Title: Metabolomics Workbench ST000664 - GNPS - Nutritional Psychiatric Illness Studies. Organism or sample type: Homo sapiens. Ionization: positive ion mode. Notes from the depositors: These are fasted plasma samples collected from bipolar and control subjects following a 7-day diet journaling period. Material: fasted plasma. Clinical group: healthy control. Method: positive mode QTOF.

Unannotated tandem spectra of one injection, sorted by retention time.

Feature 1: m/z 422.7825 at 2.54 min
mzs <- c(112.9902, 239.2368, 313.2729, 321.2102, 323.2268, 339.2168, 381.2272, 387.3105, 405.3226, 422.7883)
intensities <- c(575, 1329, 5092, 5244, 1582, 1361, 767, 9999, 2656, 2610)

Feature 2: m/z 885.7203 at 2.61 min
mzs <- c(321.2090, 339.2208, 603.4626, 885.7144)
intensities <- c(4812, 767, 9999, 2365)

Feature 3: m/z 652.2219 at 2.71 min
mzs <- c(185.0753, 616.2248, 635.2836, 635.3154)
intensities <- c(899, 3281, 9999, 5000)

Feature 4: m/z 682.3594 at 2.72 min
mzs <- c(337.0227, 393.0830, 525.1725, 581.2387, 637.2983, 682.3561)
intensities <- c(81, 72, 175, 1285, 2143, 9999)

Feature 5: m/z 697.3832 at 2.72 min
mzs <- c(59.0630, 337.0257, 525.1774, 581.2372, 582.2494, 637.3004, 638.3136, 659.2782)
intensities <- c(1089, 206, 856, 3453, 356, 9999, 609, 351)

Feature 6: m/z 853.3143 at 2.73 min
mzs <- c(217.0162, 659.2782, 735.2503, 793.3066, 853.3049)
intensities <- c(2470, 4873, 124, 161, 9999)

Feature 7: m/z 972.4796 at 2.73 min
mzs <- c(581.2374, 637.3005, 638.3002, 654.3260, 972.4746)
intensities <- c(1490, 9999, 220, 2544, 1853)

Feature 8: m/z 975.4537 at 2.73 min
mzs <- c(525.1752, 581.2368, 582.2498, 637.2985, 638.3015, 654.3222, 655.3320, 659.2808, 660.2831, 975.4536)
intensities <- c(334, 2335, 431, 9999, 4389, 1409, 796, 9091, 3637, 6186)

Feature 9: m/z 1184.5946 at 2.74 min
mzs <- c(119.0861, 397.1950, 531.2678, 548.2966, 637.3091, 654.3239, 853.2992, 854.3180, 1184.5881)
intensities <- c(270, 556, 9999, 1108, 351, 273, 337, 704, 3518)

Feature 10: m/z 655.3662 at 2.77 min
mzs <- c(337.0221, 393.0836, 394.0869, 525.1763, 526.1805, 581.2387, 582.2419, 637.3000, 638.3026)
intensities <- c(235, 250, 211, 417, 1068, 957, 3974, 411, 9999)

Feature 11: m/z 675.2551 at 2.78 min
mzs <- c(323.1841, 324.1930, 490.2451, 527.2965, 528.2980, 545.3115, 546.3176, 582.2426, 602.3767, 675.2553)
intensities <- c(381, 294, 347, 366, 662, 333, 1101, 598, 445, 9999)

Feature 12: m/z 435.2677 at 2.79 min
mzs <- c(104.9935, 301.2095, 353.2662, 375.2480, 435.2644)
intensities <- c(1126, 712, 9999, 2335, 3325)

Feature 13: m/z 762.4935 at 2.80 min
mzs <- c(295.1938, 313.2051, 369.2289, 432.2248, 450.2274, 625.4597, 626.4669, 699.5049, 700.4923, 762.4954)
intensities <- c(1789, 501, 668, 6664, 483, 324, 303, 498, 707, 9999)

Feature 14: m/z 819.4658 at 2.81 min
mzs <- c(429.2484, 489.1846, 489.2134, 525.1755, 581.2375, 637.2982, 638.3067, 654.3268, 757.4562, 759.5248)
intensities <- c(282, 465, 211, 214, 1451, 9999, 374, 5380, 224, 347)

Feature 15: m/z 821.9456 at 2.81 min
mzs <- c(353.2603, 581.2406, 637.2980, 638.2977, 648.2933, 654.3307, 656.8057, 659.2825, 660.2765, 660.2961)
intensities <- c(217, 1721, 7553, 263, 289, 1620, 2286, 9999, 244, 357)

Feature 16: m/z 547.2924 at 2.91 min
mzs <- c(217.0177, 353.2643, 427.0118, 547.2886)
intensities <- c(9999, 951, 286, 2807)

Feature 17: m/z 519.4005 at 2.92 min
mzs <- c(59.0631, 195.0380, 217.0158, 239.1603, 303.2371, 325.2702, 459.2291, 459.2417, 484.3704, 519.3984)
intensities <- c(147, 176, 172, 2093, 209, 2737, 138, 132, 142, 9999)

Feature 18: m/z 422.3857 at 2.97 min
mzs <- c(89.0623, 133.0841, 151.0950, 195.0379, 195.1244, 301.2757, 319.2837, 363.3051, 387.3279, 405.3506)
intensities <- c(1446, 873, 2678, 1522, 464, 1010, 9999, 528, 1944, 5932)

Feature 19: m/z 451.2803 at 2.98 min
mzs <- c(59.0634, 195.0383, 257.1308, 361.2114, 390.9635, 390.9826, 408.9615, 415.3474, 433.3685, 451.2819)
intensities <- c(3779, 1315, 755, 1074, 3723, 1443, 762, 2639, 2058, 9999)

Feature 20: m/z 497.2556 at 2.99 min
mzs <- c(59.0644, 181.1580, 184.0728, 195.0353, 199.1677, 281.2472, 283.1660, 283.1809, 284.1765, 462.3895)
intensities <- c(7955, 3259, 4471, 9999, 8360, 2765, 4334, 5460, 4601, 2879)

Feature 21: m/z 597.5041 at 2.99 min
mzs <- c(59.0633, 263.2344, 281.2477, 299.2560, 317.2692, 404.3595, 544.4747, 561.4859, 562.4886, 579.4919)
intensities <- c(9271, 1425, 7083, 3069, 3950, 1249, 2689, 2923, 9999, 5592)

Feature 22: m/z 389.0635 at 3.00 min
mzs <- c(116.9680, 134.9785, 195.0356, 371.0539, 389.0652)
intensities <- c(2663, 501, 9999, 1745, 512)

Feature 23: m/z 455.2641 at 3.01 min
mzs <- c(261.1057, 321.2073, 335.2196, 339.2190, 376.8741, 395.2374, 395.2510, 397.3289, 420.3581, 455.2664)
intensities <- c(336, 9999, 592, 1506, 359, 2143, 859, 368, 1014, 5932)

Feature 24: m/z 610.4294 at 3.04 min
mzs <- c(141.0180, 151.0752, 175.0750, 417.3703, 441.3675, 482.3747, 557.3773, 593.3947, 610.4249)
intensities <- c(178, 3691, 337, 8661, 540, 1363, 2590, 382, 9999)

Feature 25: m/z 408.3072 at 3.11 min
mzs <- c(81.0201, 178.1191, 206.1498, 221.1750, 250.1776, 266.1712, 362.3011, 391.3390, 406.2921, 408.3066)
intensities <- c(1203, 841, 939, 6957, 9999, 3881, 2242, 831, 2315, 8681)

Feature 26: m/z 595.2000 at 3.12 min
mzs <- c(59.0633, 401.1911, 524.4559, 535.2739, 542.4448, 542.4829, 559.4657, 560.4748, 578.4963, 595.2017)
intensities <- c(3108, 1535, 1852, 935, 876, 1299, 923, 9999, 1207, 8129)

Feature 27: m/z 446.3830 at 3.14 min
mzs <- c(59.0619, 60.0646, 81.0707, 244.1917, 281.2428, 411.3222, 446.3785)
intensities <- c(4184, 1178, 296, 343, 2024, 445, 9999)

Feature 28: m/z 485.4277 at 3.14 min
mzs <- c(83.0861, 100.1135, 133.0895, 485.4335)
intensities <- c(223, 5390, 282, 9999)

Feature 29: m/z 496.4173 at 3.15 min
mzs <- c(89.0617, 111.0903, 133.0876, 184.0690, 283.1749, 443.3763, 461.3885, 478.3045, 479.3836, 496.4141)
intensities <- c(1205, 1075, 1728, 2278, 5740, 1547, 1928, 714, 1429, 9999)

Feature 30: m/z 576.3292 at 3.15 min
mzs <- c(119.0853, 133.0625, 243.0947, 263.1156, 263.1301, 397.2043, 531.2708, 558.4525, 559.2913, 576.3275)
intensities <- c(4653, 903, 678, 1341, 897, 1127, 9999, 2571, 617, 4492)
